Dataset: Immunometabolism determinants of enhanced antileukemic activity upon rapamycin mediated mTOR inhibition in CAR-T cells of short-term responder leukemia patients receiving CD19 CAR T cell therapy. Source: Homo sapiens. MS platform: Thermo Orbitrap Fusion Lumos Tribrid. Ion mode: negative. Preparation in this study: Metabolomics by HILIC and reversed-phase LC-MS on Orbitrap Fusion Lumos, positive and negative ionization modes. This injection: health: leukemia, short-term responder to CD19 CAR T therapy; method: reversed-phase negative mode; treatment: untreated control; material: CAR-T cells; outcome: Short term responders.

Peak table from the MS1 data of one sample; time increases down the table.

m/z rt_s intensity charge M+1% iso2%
559.167 314 2.0e5 - - -
498.062 314 1.4e5 - - -
223.034 314 1.3e5 - - -
399.132 314 1.2e5 - - -
318.017 314 1.0e5 - - -
784.221 314 7.9e4 1 44 -
548.156 314 7.5e4 - - -
386.084 315 5.3e5 1 19 -
295.033 315 4.6e5 1 11 -
123.946 315 3.0e5 - - -
447.127 315 2.4e5 1 20 -
266.008 315 2.3e5 1 15 -
586.128 315 2.0e5 1 30 32
247.998 315 1.7e5 1 14 -
415.110 315 1.6e5 1 20 -
181.070 315 1.4e5 - - -
254.008 315 9.7e4 1 17 -
363.020 315 9.7e4 - - -
251.992 315 9.4e4 - - -
594.162 315 8.3e4 - - -
401.121 315 8.1e4 1 21 -
164.072 315 7.1e4 - - -
567.203 316 2.2e5 1 27 -
664.145 316 1.9e5 1 32 8
148.049 316 1.9e5 1 9 -
291.019 316 1.8e5 1 14 71
355.115 316 1.6e5 1 16 -
141.913 316 1.3e5 - - -
715.232 316 1.3e5 - - -
619.145 316 1.2e5 1 29 43
317.018 316 1.2e5 - - -
506.161 316 1.2e5 1 26 -
714.238 316 1.1e5 - - -
384.069 316 9.8e4 - - -
435.078 316 9.3e4 1 22 14
428.079 316 8.8e4 - - -
502.005 316 8.7e4 1 29 -
369.037 316 8.7e4 - - -
393.085 316 8.5e4 1 21 -
627.155 316 8.4e4 1 34 -
553.160 316 8.2e4 1 30 36
687.280 316 8.0e4 1 44 -
104.928 316 7.5e4 - - -
281.044 316 7.5e4 - - -
483.097 316 7.3e4 - - -
301.050 316 1.9e5 1 13 -
279.055 316 1.7e5 1 17 14
103.920 316 1.7e5 - - -
420.046 316 1.5e5 - - -
507.077 316 1.4e5 1 26 -
618.139 316 1.4e5 - - -
352.009 316 1.4e5 1 18 -
437.095 316 7.6e4 - - -
429.087 316 7.4e4 - - -
313.006 317 1.1e5 - - -
368.996 317 1.3e5 - - -
309.998 318 5.5e5 - - -
356.003 319 1.7e5 1 15 -
387.001 319 9.9e4 - - -
378.993 319 1.0e5 1 13 -
359.980 320 9.5e4 1 15 -
135.902 325 9.0e4 - - -
265.851 325 7.2e4 - - -
352.854 331 2.1e5 - - -
158.979 331 2.1e5 - - -
207.837 331 3.0e5 - - -
215.868 331 3.0e5 - - -
217.866 331 2.0e5 - - -
125.873 331 9.9e4 - - -
197.903 331 8.3e4 - - -
205.840 332 3.2e5 - - -
285.909 332 1.9e5 1 11 -
209.834 332 1.0e5 - - -
229.874 334 9.4e4 - - -
209.927 335 8.4e4 - - -
225.897 335 3.6e5 1 3 32
420.841 335 9.9e4 - - -
132.868 339 1.6e5 - - -
257.914 339 1.2e5 - - -
261.851 339 7.5e4 - - -
197.808 339 1.7e5 - - -
195.811 340 1.4e5 - - -
199.805 340 9.0e4 - - -
307.856 342 1.4e5 1 8 -
158.979 343 2.0e5 - - -
192.929 343 1.1e5 - - -
146.923 343 7.6e4 - - -
180.900 346 1.3e5 - - -
371.901 346 9.2e4 - - -
239.903 359 2.9e5 - - -
315.864 359 1.1e5 - - -
158.979 364 2.2e5 - - -
102.949 368 1.1e5 - - -
114.952 369 1.3e5 - - -
142.947 383 9.7e4 - - -
303.914 385 8.6e4 - - -
258.916 390 1.2e5 - - -
158.979 411 2.1e5 - - -
158.979 415 2.0e5 - - -
200.965 430 7.4e4 - - -
